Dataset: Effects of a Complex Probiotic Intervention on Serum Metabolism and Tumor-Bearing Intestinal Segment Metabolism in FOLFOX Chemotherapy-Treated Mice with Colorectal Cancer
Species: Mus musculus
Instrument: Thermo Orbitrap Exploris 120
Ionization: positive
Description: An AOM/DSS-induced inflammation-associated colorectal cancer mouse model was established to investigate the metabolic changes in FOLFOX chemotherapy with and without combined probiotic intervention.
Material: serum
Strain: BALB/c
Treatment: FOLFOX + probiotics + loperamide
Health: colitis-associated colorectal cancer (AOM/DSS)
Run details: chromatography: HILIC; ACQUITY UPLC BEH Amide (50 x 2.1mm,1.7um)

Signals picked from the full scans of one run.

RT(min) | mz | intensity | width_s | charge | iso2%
2.56 | 139.061 | 1.1e5 | 27 | - | -
2.56 | 180.978 | 9.2e4 | 13 | - | -
2.56 | 522.282 | 8.5e4 | 11 | - | -
2.56 | 112.052 | 6.6e4 | 11 | - | -
2.57 | 158.118 | 3.1e6 | 3 | - | -
2.57 | 192.102 | 9.5e5 | 3 | - | -
2.57 | 191.081 | 6.5e5 | 3 | - | -
2.57 | 194.139 | 6.5e5 | 3 | - | -
2.57 | 176.071 | 1.8e5 | 6 | - | -
2.57 | 112.062 | 1.5e5 | 4 | - | -
2.57 | 786.383 | 1.5e5 | 3 | - | -
2.57 | 402.098 | 1.0e5 | 3 | - | -
2.57 | 200.128 | 9.9e4 | 3 | - | -
2.57 | 518.318 | 8.8e4 | 4 | - | -
2.57 | 327.202 | 6.8e4 | 3 | - | -
2.58 | 762.382 | 2.6e6 | 2 | - | -
2.58 | 619.285 | 2.1e6 | 3 | 1 | -
2.58 | 614.330 | 1.6e6 | 3 | 1 | -
2.58 | 635.258 | 9.7e5 | 3 | - | -
2.58 | 175.119 | 7.7e5 | 4 | - | -
2.58 | 337.273 | 7.5e5 | 3 | - | -
2.58 | 103.054 | 4.8e5 | 3 | - | -
2.58 | 641.267 | 3.8e5 | 3 | - | -
2.58 | 149.060 | 3.4e5 | 3 | - | -
2.58 | 131.049 | 2.9e5 | 3 | - | -
2.58 | 245.059 | 2.4e5 | 4 | - | -
2.58 | 85.029 | 2.1e5 | 2 | - | -
2.58 | 147.113 | 2.1e5 | 5 | - | -
2.58 | 375.098 | 2.0e5 | 4 | - | -
2.58 | 358.207 | 1.9e5 | 3 | - | -
2.58 | 499.283 | 1.7e5 | 3 | - | -
2.58 | 167.083 | 1.4e5 | 5 | - | -
2.58 | 286.036 | 1.1e5 | 3 | - | -
2.58 | 446.136 | 7.9e4 | 3 | - | -
2.58 | 144.033 | 7.0e4 | 8 | - | -
2.58 | 91.054 | 6.7e4 | 3 | - | -
2.59 | 555.292 | 2.4e6 | 3 | 1 | -
2.59 | 573.303 | 1.3e6 | 3 | 1 | -
2.59 | 595.285 | 5.9e5 | 3 | - | -
2.59 | 369.112 | 5.6e5 | 3 | - | -
2.59 | 148.114 | 4.5e5 | 12 | - | -
2.59 | 264.054 | 3.9e5 | 3 | - | -
2.59 | 282.027 | 2.6e5 | 3 | - | -
2.59 | 210.050 | 2.6e5 | 3 | - | -
2.59 | 248.076 | 1.7e5 | 5 | - | -
2.59 | 284.022 | 9.8e4 | 5 | - | -
2.59 | 147.117 | 9.8e4 | 11 | - | -
2.60 | 270.202 | 2.4e6 | 3 | - | -
2.60 | 261.217 | 1.8e6 | 3 | - | -
2.60 | 345.087 | 8.0e5 | 3 | 1 | -
2.60 | 335.254 | 5.3e5 | 3 | - | -
2.60 | 571.287 | 1.7e5 | 3 | - | -
2.60 | 554.281 | 6.8e4 | 4 | - | -
2.61 | 408.123 | 1.8e5 | 2 | - | -
2.61 | 611.184 | 1.1e5 | 16 | 1 | -
2.61 | 686.201 | 1.1e5 | 10 | - | -
2.62 | 104.102 | 2.0e6 | 6 | - | -
2.62 | 104.111 | 1.6e6 | 9 | 1 | 41
2.62 | 104.113 | 1.1e6 | 7 | 1 | 62
2.62 | 104.099 | 5.9e5 | 3 | - | -
2.62 | 104.079 | 4.8e5 | 3 | - | -
2.62 | 146.060 | 4.2e5 | 3 | - | -
2.62 | 361.210 | 4.2e5 | 3 | - | -
2.62 | 170.060 | 3.7e5 | 3 | - | -
2.62 | 335.128 | 2.7e5 | 3 | - | -
2.62 | 397.047 | 1.5e5 | 2 | - | -
2.62 | 374.138 | 9.3e4 | 3 | - | -
2.62 | 118.064 | 8.2e4 | 7 | - | -
2.62 | 303.065 | 7.1e4 | 7 | - | -
2.64 | 89.115 | 3.2e6 | 4 | 1 | -
2.64 | 235.201 | 8.7e5 | 3 | - | -
2.64 | 155.010 | 8.7e5 | 3 | - | -
2.64 | 140.068 | 7.2e5 | 2 | - | -
2.64 | 198.974 | 6.2e5 | 3 | - | -
2.64 | 104.116 | 3.8e5 | 4 | - | -
2.64 | 104.135 | 3.4e5 | 5 | - | -
2.64 | 214.948 | 2.0e5 | 3 | - | -
2.64 | 100.076 | 1.9e5 | 3 | - | -
2.64 | 345.188 | 1.5e5 | 3 | - | -
2.64 | 358.036 | 1.2e5 | 3 | - | -
2.64 | 133.108 | 1.1e5 | 4 | - | -
2.65 | 104.117 | 3.5e5 | 6 | - | -
2.65 | 251.061 | 9.3e4 | 5 | - | -
2.66 | 247.201 | 3.1e6 | 3 | 1 | -
2.66 | 230.242 | 1.2e6 | 4 | 1 | -
2.66 | 220.118 | 1.2e6 | 3 | 1 | -
2.66 | 222.183 | 5.0e5 | 4 | - | -
2.66 | 167.048 | 2.5e5 | 12 | - | -
2.66 | 202.107 | 1.6e5 | 3 | - | -
2.66 | 84.081 | 1.4e5 | 3 | - | -
2.66 | 104.128 | 1.2e5 | 7 | - | -
2.66 | 106.107 | 1.1e5 | 5 | - | -
2.66 | 242.100 | 1.1e5 | 4 | - | -
2.66 | 192.065 | 1.0e5 | 5 | - | -
2.66 | 1056.297 | 9.5e4 | 4 | - | -
2.66 | 321.111 | 6.9e4 | 4 | - | -
2.66 | 512.415 | 6.8e4 | 38 | - | -
2.67 | 273.121 | 3.0e6 | 3 | 1 | 7
2.67 | 127.143 | 2.9e6 | 4 | 1 | -
2.67 | 261.180 | 1.6e6 | 3 | 1 | -
2.67 | 619.287 | 1.0e6 | 3 | 1 | -
2.67 | 216.054 | 9.3e5 | 3 | - | -
2.67 | 244.221 | 8.5e5 | 3 | 1 | -
2.67 | 209.092 | 3.8e5 | 5 | - | -
2.67 | 104.100 | 3.6e5 | 3 | - | -
2.67 | 200.076 | 3.3e5 | 3 | - | -
2.67 | 459.250 | 1.2e5 | 6 | - | -
2.67 | 149.125 | 1.0e5 | 3 | - | -
2.67 | 234.027 | 9.9e4 | 3 | - | -
2.67 | 282.177 | 9.4e4 | 3 | - | -
2.67 | 176.091 | 6.6e4 | 3 | - | -
2.68 | 266.203 | 5.0e5 | 3 | - | -
2.68 | 283.162 | 4.7e5 | 3 | - | -
2.68 | 338.149 | 3.8e5 | 4 | 1 | -
2.68 | 202.155 | 1.4e5 | 5 | - | -
2.68 | 182.057 | 1.2e5 | 3 | - | -
2.68 | 233.089 | 6.7e4 | 8 | - | -
2.69 | 247.176 | 2.6e5 | 5 | - | -
2.69 | 417.240 | 1.6e5 | 8 | - | -
2.69 | 292.198 | 1.4e5 | 3 | - | -
2.69 | 435.250 | 1.3e5 | 8 | - | -
2.69 | 205.087 | 9.8e4 | 6 | - | -
2.69 | 234.127 | 6.6e4 | 3 | - | -
2.70 | 452.277 | 1.0e5 | 8 | - | -
2.72 | 456.332 | 2.3e6 | 3 | 1 | -
2.72 | 183.062 | 2.0e5 | 5 | - | -
2.72 | 194.138 | 1.3e5 | 3 | - | -
2.72 | 166.051 | 1.0e5 | 24 | - | -
2.72 | 104.992 | 7.0e4 | 6 | - | -
2.73 | 178.086 | 8.8e5 | 3 | - | -
2.73 | 202.118 | 6.0e5 | 7 | 1 | -
2.73 | 230.070 | 5.1e5 | 4 | - | -
2.73 | 342.170 | 4.1e5 | 3 | - | -
2.73 | 199.999 | 3.0e5 | 38 | - | -
2.73 | 301.143 | 2.1e5 | 3 | - | -
2.73 | 252.102 | 1.3e5 | 5 | - | -
2.73 | 176.066 | 1.3e5 | 4 | - | -
2.73 | 345.187 | 1.3e5 | 3 | - | -
2.73 | 416.260 | 1.3e5 | 4 | - | -
2.73 | 213.063 | 1.2e5 | 7 | - | -
2.73 | 271.096 | 1.2e5 | 10 | - | -
2.73 | 157.975 | 1.2e5 | 23 | - | -
2.73 | 288.180 | 1.1e5 | 3 | - | -
2.73 | 236.074 | 1.1e5 | 4 | - | -
2.73 | 255.119 | 1.1e5 | 10 | - | -
2.73 | 319.116 | 1.1e5 | 3 | - | -
2.73 | 279.134 | 1.1e5 | 7 | - | -
2.73 | 141.005 | 1.0e5 | 14 | - | -
2.73 | 252.052 | 1.0e5 | 5 | - | -
2.73 | 116.107 | 1.0e5 | 5 | - | -
2.73 | 319.153 | 9.3e4 | 2 | - | -
2.73 | 229.086 | 9.3e4 | 3 | - | -
2.73 | 232.103 | 8.8e4 | 9 | - | -
2.73 | 229.037 | 8.2e4 | 5 | - | -
2.73 | 248.080 | 7.1e4 | 3 | - | -
2.73 | 326.192 | 6.8e4 | 3 | - | -
2.74 | 223.084 | 3.0e5 | 5 | - | -
2.74 | 214.092 | 3.0e5 | 4 | - | -
2.74 | 248.043 | 2.9e5 | 5 | - | -
2.74 | 468.205 | 1.8e5 | 3 | - | -
2.74 | 276.048 | 1.5e5 | 4 | - | -
2.74 | 158.129 | 1.5e5 | 16 | - | -
2.74 | 260.053 | 1.4e5 | 4 | - | -
2.74 | 223.108 | 1.3e5 | 3 | - | -
2.74 | 250.038 | 1.2e5 | 9 | - | -
2.74 | 87.093 | 1.1e5 | 3 | - | -
2.74 | 80.049 | 9.7e4 | 5 | - | -
2.74 | 275.124 | 8.2e4 | 3 | - | -
2.74 | 221.018 | 7.5e4 | 3 | - | -
2.75 | 150.112 | 1.0e6 | 3 | - | -
2.75 | 152.071 | 9.9e5 | 3 | - | -
2.75 | 394.114 | 5.2e5 | 3 | - | -
2.75 | 411.049 | 5.2e5 | 3 | 1 | -
2.75 | 427.023 | 5.0e5 | 3 | - | -
2.75 | 268.129 | 4.5e5 | 3 | - | -
2.75 | 243.984 | 2.0e5 | 3 | - | -
2.75 | 610.054 | 1.7e5 | 3 | - | -
2.75 | 353.088 | 1.3e5 | 3 | - | -
2.75 | 449.005 | 1.0e5 | 3 | - | -
2.75 | 243.053 | 8.6e4 | 4 | - | -
2.75 | 131.081 | 7.3e4 | 5 | - | -
2.75 | 428.099 | 7.1e4 | 3 | - | -
2.76 | 140.002 | 2.2e6 | 23 | - | -
2.76 | 130.086 | 1.5e6 | 16 | 1 | -
2.76 | 165.051 | 1.0e6 | 23 | - | -
2.76 | 176.139 | 5.8e5 | 7 | - | -
2.76 | 70.065 | 5.6e5 | 16 | - | -
2.76 | 142.035 | 3.7e5 | 22 | - | -
2.76 | 533.151 | 2.9e5 | 4 | - | -
2.76 | 124.024 | 2.6e5 | 22 | 1 | -
2.76 | 169.076 | 2.3e5 | 17 | - | -
2.76 | 307.026 | 2.0e5 | 7 | - | -
2.76 | 323.000 | 1.9e5 | 3 | - | -
2.76 | 180.978 | 1.0e5 | 10 | - | -
2.76 | 85.076 | 1.0e5 | 11 | - | -
2.76 | 228.010 | 9.1e4 | 3 | - | -
2.76 | 166.097 | 8.7e4 | 5 | - | -
2.77 | 111.055 | 3.3e6 | 15 | 1 | -
2.77 | 253.116 | 2.6e6 | 3 | - | -
2.77 | 276.180 | 2.5e6 | 3 | - | -
2.77 | 191.081 | 1.3e6 | 7 | 1 | -
2.77 | 72.081 | 1.1e6 | 6 | - | -
2.77 | 269.090 | 1.0e6 | 3 | - | -
2.77 | 117.048 | 8.6e5 | 9 | - | -
2.77 | 74.096 | 8.3e5 | 20 | - | -
2.77 | 231.134 | 8.0e5 | 3 | - | -
2.77 | 89.071 | 7.9e5 | 15 | - | -
2.77 | 221.042 | 6.7e5 | 3 | - | -
2.77 | 161.071 | 6.2e5 | 4 | - | -
2.77 | 191.105 | 6.0e5 | 5 | - | -
2.77 | 177.135 | 5.9e5 | 3 | - | -
2.77 | 409.091 | 5.8e5 | 2 | - | -
2.77 | 158.012 | 5.7e5 | 23 | - | -
2.77 | 199.001 | 5.1e5 | 22 | - | -
2.77 | 108.056 | 4.5e5 | 16 | - | -
2.77 | 98.975 | 4.5e5 | 18 | - | -
2.77 | 260.074 | 3.3e5 | 6 | 1 | 48
2.77 | 86.060 | 3.2e5 | 3 | - | -
2.77 | 517.174 | 3.0e5 | 4 | 1 | -
2.77 | 261.144 | 2.8e5 | 3 | - | -
2.77 | 113.071 | 2.8e5 | 11 | - | -
2.77 | 174.079 | 2.6e5 | 5 | - | -
2.77 | 365.047 | 2.5e5 | 3 | - | -
2.77 | 110.071 | 2.4e5 | 15 | - | -
2.77 | 332.134 | 2.3e5 | 7 | - | -
2.77 | 349.073 | 2.3e5 | 7 | - | -
2.77 | 129.066 | 2.2e5 | 16 | - | -
2.77 | 244.177 | 2.1e5 | 10 | - | -
2.77 | 176.071 | 2.1e5 | 10 | - | -
2.77 | 98.071 | 2.1e5 | 14 | - | -
2.77 | 144.066 | 2.0e5 | 18 | - | -
2.77 | 172.063 | 1.6e5 | 4 | - | -
2.77 | 193.097 | 1.5e5 | 9 | - | -
2.77 | 206.150 | 1.5e5 | 5 | - | -
2.77 | 97.040 | 1.4e5 | 16 | - | -
2.77 | 249.037 | 1.3e5 | 5 | - | -
2.77 | 81.045 | 1.1e5 | 17 | - | -
2.77 | 175.985 | 1.1e5 | 15 | - | -
2.77 | 237.098 | 1.0e5 | 6 | - | -
2.77 | 192.113 | 9.1e4 | 6 | - | -
2.77 | 281.054 | 9.1e4 | 3 | - | -
2.77 | 182.032 | 8.2e4 | 11 | - | -
2.77 | 102.128 | 7.5e4 | 6 | - | -
2.77 | 176.983 | 7.5e4 | 27 | - | -
2.77 | 350.112 | 6.7e4 | 5 | - | -
2.77 | 139.123 | 6.6e4 | 5 | - | -
2.78 | 196.023 | 2.1e6 | 5 | - | -
2.78 | 220.108 | 1.6e6 | 9 | 1 | -
2.78 | 233.063 | 9.5e5 | 4 | - | -
2.78 | 230.139 | 7.3e5 | 3 | - | -
2.78 | 302.160 | 5.8e5 | 3 | - | -
2.78 | 203.081 | 4.2e5 | 11 | - | -
2.78 | 297.144 | 3.3e5 | 3 | - | -
2.78 | 146.081 | 2.1e5 | 3 | - | -
2.78 | 158.972 | 1.7e5 | 22 | - | -
2.78 | 150.078 | 1.7e5 | 3 | - | -
2.78 | 198.021 | 1.6e5 | 5 | - | -
2.78 | 126.990 | 1.6e5 | 9 | - | -
2.78 | 175.086 | 1.6e5 | 14 | - | -
2.78 | 245.066 | 1.5e5 | 5 | - | -
2.78 | 162.055 | 1.4e5 | 5 | - | -
2.78 | 174.055 | 1.3e5 | 7 | - | -
2.78 | 266.172 | 1.2e5 | 7 | - | -
2.78 | 171.113 | 1.1e5 | 17 | - | -
2.78 | 292.156 | 1.0e5 | 4 | - | -
2.78 | 183.088 | 9.8e4 | 5 | - | -
2.78 | 265.077 | 9.3e4 | 3 | - | -
2.78 | 170.129 | 8.7e4 | 11 | - | -
2.78 | 261.040 | 8.3e4 | 6 | - | -
2.78 | 145.076 | 7.5e4 | 6 | - | -
2.78 | 169.170 | 7.5e4 | 41 | - | -
2.78 | 171.092 | 7.4e4 | 8 | - | -
2.78 | 155.118 | 7.1e4 | 12 | - | -
2.78 | 334.138 | 7.0e4 | 5 | - | -
2.79 | 180.049 | 2.5e6 | 5 | 1 | -
2.79 | 239.100 | 1.4e6 | 3 | 1 | -
2.79 | 224.113 | 7.7e5 | 4 | - | -
2.79 | 246.095 | 7.5e5 | 4 | - | -
2.79 | 267.095 | 7.1e5 | 3 | - | -
2.79 | 255.074 | 4.7e5 | 3 | - | -
2.79 | 402.057 | 3.4e5 | 3 | - | -
2.79 | 244.079 | 3.3e5 | 8 | - | -
2.79 | 283.069 | 3.1e5 | 3 | - | -
2.79 | 291.105 | 1.8e5 | 5 | - | -
2.79 | 197.104 | 1.6e5 | 3 | - | -
2.79 | 85.027 | 1.6e5 | 3 | - | -
2.79 | 337.109 | 1.4e5 | 3 | - | -
2.79 | 548.161 | 1.3e5 | 5 | - | -
2.79 | 304.061 | 1.3e5 | 6 | - | -
2.79 | 114.055 | 1.1e5 | 16 | - | -
2.79 | 100.112 | 1.1e5 | 5 | - | -
2.79 | 184.046 | 1.1e5 | 10 | - | -
2.79 | 559.117 | 9.9e4 | 3 | - | -
2.79 | 144.138 | 8.5e4 | 9 | - | -
2.79 | 347.150 | 8.2e4 | 4 | - | -
2.79 | 252.157 | 7.8e4 | 6 | - | -
2.79 | 284.029 | 7.4e4 | 3 | - | -
2.81 | 290.076 | 3.0e6 | 3 | 2 | -
2.81 | 158.067 | 2.6e6 | 3 | - | -
2.81 | 582.120 | 2.1e6 | 3 | 1 | -
2.81 | 140.068 | 1.4e6 | 5 | - | -
2.81 | 279.039 | 1.3e6 | 5 | 1 | -
2.81 | 566.143 | 1.1e6 | 3 | 1 | -
2.81 | 263.061 | 9.3e5 | 5 | - | -
2.81 | 462.077 | 8.4e5 | 3 | - | -
2.81 | 323.040 | 6.5e5 | 3 | - | -
2.81 | 116.047 | 6.1e5 | 3 | - | -
2.81 | 220.557 | 5.6e5 | 3 | - | -
2.81 | 85.029 | 5.5e5 | 3 | - | -
2.81 | 278.574 | 4.2e5 | 3 | - | -
2.81 | 266.036 | 3.8e5 | 3 | - | -
2.81 | 115.061 | 2.6e5 | 3 | - | -
2.81 | 459.102 | 2.3e5 | 5 | - | -
2.81 | 264.145 | 2.2e5 | 3 | - | -
2.81 | 151.039 | 2.1e5 | 3 | - | -
2.81 | 265.592 | 1.8e5 | 3 | - | -
2.81 | 98.035 | 1.8e5 | 3 | - | -
2.81 | 348.078 | 1.8e5 | 5 | - | -
2.81 | 587.131 | 1.7e5 | 3 | - | -
2.81 | 184.003 | 1.6e5 | 4 | - | -
2.81 | 300.024 | 1.4e5 | 3 | - | -
2.81 | 254.150 | 1.4e5 | 3 | - | -
2.81 | 301.061 | 1.3e5 | 3 | - | -
2.81 | 339.060 | 1.3e5 | 3 | - | -
2.81 | 265.058 | 1.3e5 | 11 | - | -
2.81 | 379.064 | 1.2e5 | 8 | - | -
2.81 | 282.583 | 1.2e5 | 3 | - | -
2.81 | 386.146 | 1.1e5 | 3 | - | -
2.81 | 111.092 | 1.1e5 | 19 | - | -
2.81 | 477.213 | 9.9e4 | 5 | - | -
2.81 | 142.976 | 9.8e4 | 4 | - | -
2.81 | 175.560 | 9.1e4 | 3 | - | -
2.81 | 189.135 | 8.9e4 | 7 | - | -
2.81 | 364.177 | 8.2e4 | 3 | - | -
2.81 | 250.178 | 7.3e4 | 5 | - | -
2.82 | 200.044 | 1.3e6 | 3 | - | -
2.82 | 383.116 | 1.1e6 | 5 | 1 | -
2.82 | 282.013 | 8.7e5 | 3 | - | -
2.82 | 435.058 | 6.3e5 | 3 | - | -
2.82 | 156.042 | 5.9e5 | 5 | - | -
2.82 | 286.090 | 2.3e5 | 6 | - | -
2.82 | 399.080 | 1.9e5 | 4 | - | -
2.82 | 158.996 | 1.7e5 | 6 | - | -
2.82 | 229.154 | 1.5e5 | 5 | - | -
2.82 | 134.033 | 1.4e5 | 5 | - | -
2.82 | 364.054 | 1.2e5 | 5 | - | -
2.82 | 260.139 | 9.8e4 | 3 | - | -
2.82 | 202.069 | 9.2e4 | 5 | - | -
2.82 | 331.061 | 6.8e4 | 7 | - | -
2.83 | 212.114 | 4.3e5 | 3 | - | -
2.83 | 117.102 | 3.8e5 | 7 | - | -
2.83 | 232.049 | 3.4e5 | 3 | - | -
2.83 | 363.090 | 2.4e5 | 6 | - | -
2.83 | 386.124 | 2.0e5 | 7 | - | -
2.83 | 243.134 | 1.3e5 | 9 | - | -
2.83 | 144.113 | 1.1e5 | 17 | - | -
2.83 | 457.162 | 9.1e4 | 6 | - | -
2.83 | 315.087 | 8.8e4 | 7 | - | -
2.83 | 210.073 | 8.4e4 | 5 | - | -
2.84 | 293.063 | 2.7e6 | 3 | 1 | -
2.84 | 259.115 | 1.7e6 | 3 | - | -
2.84 | 552.330 | 1.6e6 | 3 | 1 | -
2.84 | 278.076 | 1.4e6 | 4 | - | -
2.84 | 390.105 | 1.3e6 | 6 | - | -
2.84 | 530.829 | 1.1e6 | 3 | - | -
2.84 | 541.816 | 1.1e6 | 3 | 2 | -
2.84 | 574.313 | 6.0e5 | 3 | - | -
2.84 | 111.017 | 5.9e5 | 7 | - | -
2.84 | 359.124 | 5.8e5 | 7 | 1 | -
2.84 | 263.074 | 5.7e5 | 6 | - | -
2.84 | 275.089 | 5.4e5 | 3 | - | -
2.84 | 294.050 | 4.5e5 | 4 | - | -
2.84 | 319.103 | 3.6e5 | 3 | - | -
2.84 | 430.162 | 2.7e5 | 7 | - | -
2.84 | 295.126 | 2.5e5 | 3 | - | -
2.84 | 302.084 | 2.2e5 | 5 | 1 | -
2.84 | 103.087 | 2.1e5 | 5 | - | -
2.84 | 288.087 | 1.8e5 | 6 | - | -
2.84 | 302.064 | 1.5e5 | 6 | - | -
2.84 | 279.048 | 1.2e5 | 6 | - | -
2.84 | 330.098 | 1.2e5 | 5 | - | -
2.84 | 126.066 | 1.1e5 | 16 | - | -
2.84 | 197.140 | 1.1e5 | 6 | - | -
2.84 | 265.116 | 9.7e4 | 5 | - | -
2.84 | 191.139 | 8.5e4 | 6 | - | -
2.84 | 309.042 | 8.5e4 | 6 | - | -
2.84 | 99.055 | 7.4e4 | 8 | - | -
2.85 | 104.053 | 3.3e6 | 5 | 1 | 5
2.85 | 406.079 | 1.2e6 | 7 | - | -
2.85 | 348.134 | 7.2e5 | 4 | - | -
2.85 | 102.037 | 5.6e5 | 12 | - | -
2.85 | 247.094 | 4.6e5 | 3 | - | -
2.85 | 102.055 | 4.5e5 | 5 | - | -
2.85 | 346.222 | 4.0e5 | 3 | - | -
2.85 | 148.043 | 3.3e5 | 4 | - | -
2.85 | 165.066 | 3.0e5 | 16 | - | -
2.85 | 151.058 | 2.7e5 | 3 | - | -
2.85 | 264.061 | 2.1e5 | 9 | - | -
2.85 | 112.062 | 1.7e5 | 15 | - | -
2.85 | 116.082 | 1.4e5 | 7 | - | -
